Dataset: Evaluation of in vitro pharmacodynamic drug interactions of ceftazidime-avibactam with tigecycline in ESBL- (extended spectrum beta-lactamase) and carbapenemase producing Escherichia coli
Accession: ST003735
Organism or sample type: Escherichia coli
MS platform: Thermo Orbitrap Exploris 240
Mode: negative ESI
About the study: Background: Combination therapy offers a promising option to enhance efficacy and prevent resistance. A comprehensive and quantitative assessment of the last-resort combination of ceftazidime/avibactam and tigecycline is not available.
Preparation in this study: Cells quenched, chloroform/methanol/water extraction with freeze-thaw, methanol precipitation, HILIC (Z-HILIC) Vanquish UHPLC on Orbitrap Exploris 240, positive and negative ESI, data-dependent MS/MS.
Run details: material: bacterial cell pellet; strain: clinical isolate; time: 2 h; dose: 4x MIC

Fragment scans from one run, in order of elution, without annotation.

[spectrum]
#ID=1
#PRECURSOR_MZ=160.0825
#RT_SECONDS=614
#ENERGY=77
160.082:1000, 98.063:710, 143.056:447, 85.059:149, 84.052:144, 70.040:131, 74.016:130, 115.090:126

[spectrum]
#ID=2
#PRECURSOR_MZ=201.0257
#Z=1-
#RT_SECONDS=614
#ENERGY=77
59.014:1000, 157.037:71, 201.026:51

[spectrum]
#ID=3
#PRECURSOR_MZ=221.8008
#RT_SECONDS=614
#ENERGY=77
123.902:1000, 221.801:82, 148.538:71, 82.309:70, 123.523:66

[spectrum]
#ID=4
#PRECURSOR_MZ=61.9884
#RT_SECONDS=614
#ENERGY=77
61.988:1000, 45.994:68

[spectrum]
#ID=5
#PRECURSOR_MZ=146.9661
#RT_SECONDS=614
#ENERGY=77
61.988:1000, 45.994:38

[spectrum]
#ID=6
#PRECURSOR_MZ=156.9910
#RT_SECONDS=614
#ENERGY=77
59.014:1000, 112.923:82, 136.870:42

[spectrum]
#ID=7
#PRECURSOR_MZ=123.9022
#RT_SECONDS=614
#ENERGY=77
123.902:1000, 55.179:19, 99.042:18, 108.254:18, 88.166:18, 56.439:17, 69.626:16, 66.987:15

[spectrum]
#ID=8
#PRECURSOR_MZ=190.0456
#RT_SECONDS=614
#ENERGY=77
108.043:1000, 77.029:329, 77.024:59, 184.757:43, 70.819:42, 55.759:38, 130.268:37

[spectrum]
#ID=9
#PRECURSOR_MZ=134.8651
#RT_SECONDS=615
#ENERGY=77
134.866:1000, 67.738:13, 115.692:12, 40.864:10, 45.058:10

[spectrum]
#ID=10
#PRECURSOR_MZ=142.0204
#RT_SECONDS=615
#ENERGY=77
59.014:1000, 60.017:951, 42.442:91, 46.288:80, 40.242:75, 76.961:72

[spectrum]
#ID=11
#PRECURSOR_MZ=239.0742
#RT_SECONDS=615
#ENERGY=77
108.043:1000, 77.029:305, 67.502:84, 56.363:66, 106.980:66

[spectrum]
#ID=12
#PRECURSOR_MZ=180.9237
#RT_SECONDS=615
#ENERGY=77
83.025:1000, 180.924:204, 41.015:118, 46.149:71, 42.527:63, 45.270:63

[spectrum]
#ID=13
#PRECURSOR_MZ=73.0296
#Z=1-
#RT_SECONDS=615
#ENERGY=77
73.030:1000, 51.621:67

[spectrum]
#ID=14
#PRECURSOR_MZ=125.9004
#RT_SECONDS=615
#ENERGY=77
125.900:1000, 55.447:27, 64.343:26, 40.723:25, 46.226:24

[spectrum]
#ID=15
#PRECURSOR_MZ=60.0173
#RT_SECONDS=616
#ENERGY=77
60.017:1000

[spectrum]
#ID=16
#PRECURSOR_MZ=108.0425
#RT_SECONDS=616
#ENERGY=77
77.029:1000, 108.043:430

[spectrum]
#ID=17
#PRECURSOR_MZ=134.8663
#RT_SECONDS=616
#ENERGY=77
134.866:1000, 128.010:10, 90.038:10, 48.026:10

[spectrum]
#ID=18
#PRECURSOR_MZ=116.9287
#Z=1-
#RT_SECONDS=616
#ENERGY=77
116.929:1000, 99.926:348, 65.262:53, 46.990:44

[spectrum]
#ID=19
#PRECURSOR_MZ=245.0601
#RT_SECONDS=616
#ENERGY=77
160.083:1000, 61.988:815, 89.111:163, 241.882:157, 98.063:149, 81.885:146

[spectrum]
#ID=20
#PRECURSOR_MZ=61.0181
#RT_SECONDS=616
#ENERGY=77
61.018:1000

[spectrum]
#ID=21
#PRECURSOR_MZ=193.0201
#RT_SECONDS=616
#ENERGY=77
61.988:1000, 108.043:104, 45.994:37

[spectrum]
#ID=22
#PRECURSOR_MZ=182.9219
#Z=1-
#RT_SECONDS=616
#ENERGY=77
83.025:1000, 182.921:258, 119.420:101, 44.557:91, 93.186:85

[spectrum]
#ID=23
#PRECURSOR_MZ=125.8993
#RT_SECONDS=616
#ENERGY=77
125.900:1000, 92.739:30, 97.150:26, 62.236:25, 60.517:25, 40.511:22

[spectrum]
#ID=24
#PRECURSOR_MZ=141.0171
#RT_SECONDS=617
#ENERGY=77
59.014:1000

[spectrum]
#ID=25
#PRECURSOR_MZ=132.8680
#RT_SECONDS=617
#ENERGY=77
132.868:1000, 50.012:11, 75.022:10

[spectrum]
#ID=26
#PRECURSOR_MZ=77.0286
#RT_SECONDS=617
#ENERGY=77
77.029:1000, 56.359:94, 69.878:85

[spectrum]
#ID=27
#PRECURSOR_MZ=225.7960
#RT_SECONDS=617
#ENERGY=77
125.900:1000, 127.898:276, 123.902:196, 225.793:112, 55.000:100

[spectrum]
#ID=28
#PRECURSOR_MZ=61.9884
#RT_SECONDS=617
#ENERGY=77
61.988:1000, 45.994:71

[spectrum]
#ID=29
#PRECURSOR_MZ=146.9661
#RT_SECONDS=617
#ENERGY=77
61.988:1000, 45.993:45

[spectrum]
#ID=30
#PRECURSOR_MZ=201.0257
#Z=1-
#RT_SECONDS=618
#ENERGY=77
59.014:1000, 157.036:78, 201.026:64
